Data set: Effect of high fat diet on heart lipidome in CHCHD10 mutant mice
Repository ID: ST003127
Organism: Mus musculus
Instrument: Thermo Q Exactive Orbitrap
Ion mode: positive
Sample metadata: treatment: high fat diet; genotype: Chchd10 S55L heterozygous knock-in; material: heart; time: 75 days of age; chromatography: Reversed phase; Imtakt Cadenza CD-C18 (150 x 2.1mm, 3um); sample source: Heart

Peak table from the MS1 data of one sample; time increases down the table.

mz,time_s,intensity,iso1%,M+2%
607.585,1269,2.7e6,21,-
848.638,1269,8.7e5,51,-
793.672,1269,7.3e5,-,-
724.608,1269,4.6e5,52,-
874.733,1269,4.0e5,62,-
795.609,1269,3.1e5,-,-
369.351,1269,2.8e5,-,-
387.289,1270,1.3e6,25,-
744.589,1270,3.4e5,47,-
804.647,1271,1.2e6,52,-
849.681,1271,7.5e5,57,-
522.525,1271,3.8e5,-,-
827.699,1272,5.3e6,50,16
830.662,1272,1.6e6,53,-
568.565,1272,8.8e5,52,-
839.682,1272,5.5e5,35,-
880.677,1272,4.7e5,49,-
736.539,1272,3.0e5,-,-
896.640,1272,3.0e5,-,-
833.709,1273,4.3e6,52,15
811.664,1273,1.8e6,60,-
822.622,1273,1.6e6,61,-
855.692,1273,8.1e5,52,-
766.654,1275,2.7e6,49,16
839.639,1275,2.7e6,56,19
908.642,1275,1.9e6,48,11
822.672,1275,8.3e5,-,-
891.655,1275,6.3e5,-,-
728.597,1275,6.2e5,53,-
824.166,1275,4.8e5,-,-
622.613,1275,3.5e5,-,-
698.592,1276,9.0e5,-,-
774.637,1276,8.9e5,54,-
604.602,1276,5.8e5,44,-
881.624,1276,4.2e5,60,-
1189.763,1276,3.6e5,77,-
676.586,1276,3.3e5,-,-
652.550,1276,2.9e5,-,-
719.558,1277,1.0e6,54,22
1160.001,1277,6.4e5,89,-
